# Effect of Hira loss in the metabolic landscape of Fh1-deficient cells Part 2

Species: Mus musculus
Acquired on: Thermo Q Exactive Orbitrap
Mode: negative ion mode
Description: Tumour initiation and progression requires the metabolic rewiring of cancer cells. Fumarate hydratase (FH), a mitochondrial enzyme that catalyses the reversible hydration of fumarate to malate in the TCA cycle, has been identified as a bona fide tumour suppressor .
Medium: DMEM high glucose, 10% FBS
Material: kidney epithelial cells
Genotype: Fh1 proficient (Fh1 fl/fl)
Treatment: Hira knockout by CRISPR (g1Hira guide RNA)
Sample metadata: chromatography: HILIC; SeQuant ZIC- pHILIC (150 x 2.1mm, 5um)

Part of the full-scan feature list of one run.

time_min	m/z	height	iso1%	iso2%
11.51	180.067	9.2e4	-	-
11.51	202.036	8.3e4	-	-
11.51	166.023	7.6e4	-	-
11.51	118.952	7.3e4	-	-
11.51	144.975	6.9e4	-	-
11.53	248.078	7.9e4	-	-
11.55	112.041	5.7e5	-	-
11.55	304.061	2.0e5	-	-
11.55	148.044	8.7e4	-	-
11.55	199.098	8.0e4	-	-
11.57	269.089	5.6e5	12	-
11.57	190.018	3.2e5	-	-
11.57	224.023	1.1e5	-	-
11.60	363.099	2.8e5	12	-
11.60	288.084	8.3e4	-	-
11.60	376.055	7.1e4	-	-
11.60	513.123	6.9e4	-	-
11.62	185.057	4.1e5	-	-
11.62	280.104	2.7e5	-	-
11.62	354.073	2.6e5	-	-
11.62	304.044	1.9e5	-	-
11.62	487.100	1.2e5	-	-
11.62	452.118	9.7e4	-	-
11.62	156.030	8.4e4	-	-
11.62	225.049	8.1e4	-	-
11.62	386.134	7.2e4	-	-
11.62	362.032	6.7e4	-	-
11.64	346.056	5.3e5	13	-
11.64	478.091	3.7e5	22	-
11.64	343.020	3.3e5	-	-
11.64	375.081	2.3e5	-	-
11.64	192.988	2.1e5	-	-
11.64	122.025	1.6e5	-	-
11.64	354.994	8.5e4	-	-
11.64	500.073	8.2e4	-	-
11.64	409.139	8.0e4	-	-
11.64	268.983	7.2e4	-	-
11.66	166.015	1.8e5	-	-
11.66	352.997	1.7e5	-	-
11.66	382.095	1.5e5	-	-
11.66	201.077	1.1e5	-	-
11.66	157.014	8.1e4	-	-
11.66	356.993	8.1e4	-	-
11.66	153.092	7.1e4	-	-
11.68	87.009	6.6e5	-	-
11.68	113.025	1.7e5	-	-
11.68	219.187	1.2e5	-	-
11.68	212.963	8.0e4	-	-
11.70	248.984	3.1e5	-	-
11.70	261.073	2.3e5	-	-
11.70	167.997	1.4e5	-	-
11.70	373.052	1.2e5	-	-
11.70	158.082	1.1e5	-	-
11.72	164.035	2.1e5	-	-
11.72	206.047	1.3e5	-	-
11.72	173.045	1.2e5	-	-
11.72	187.061	1.1e5	-	-
11.72	517.165	1.0e5	-	-
11.72	215.056	1.0e5	-	-
11.72	93.018	1.0e5	-	-
11.72	215.093	9.5e4	-	-
11.72	446.105	9.3e4	-	-
11.72	189.077	9.2e4	-	-
11.72	539.146	7.9e4	-	-
11.72	305.080	7.6e4	-	-
11.72	426.036	7.2e4	-	-
11.72	250.037	6.7e4	-	-
11.74	242.052	9.4e5	7	-
11.74	154.062	6.8e5	-	-
11.74	253.050	6.6e5	11	-
11.74	87.009	6.0e5	-	-
11.74	351.070	5.8e5	16	-
11.74	104.035	4.1e5	-	-
11.74	241.031	2.7e5	-	-
11.74	238.128	2.3e5	-	-
11.74	298.115	1.9e5	-	-
11.74	244.119	1.4e5	-	-
11.74	350.041	1.1e5	-	-
11.74	174.077	1.0e5	-	-
11.74	245.103	9.4e4	-	-
11.74	310.130	9.2e4	-	-
11.74	149.061	9.0e4	-	-
11.74	573.211	8.9e4	-	-
11.74	227.093	8.0e4	-	-
11.74	216.088	7.7e4	-	-
11.74	273.157	7.2e4	-	-
11.74	131.046	7.0e4	-	-
11.74	172.958	6.7e4	-	-
11.74	136.044	6.6e4	-	-
11.76	417.188	8.9e5	19	-
11.76	328.059	8.4e5	13	-
11.76	84.009	6.7e5	-	-
11.76	118.051	4.9e5	-	-
11.76	325.126	4.5e5	17	-
11.76	188.093	3.8e5	-	-
11.76	362.122	3.5e5	-	-
11.76	284.099	3.3e5	-	-
11.76	124.007	2.9e5	-	-
11.76	239.017	2.8e5	-	-
11.76	390.145	2.5e5	-	-
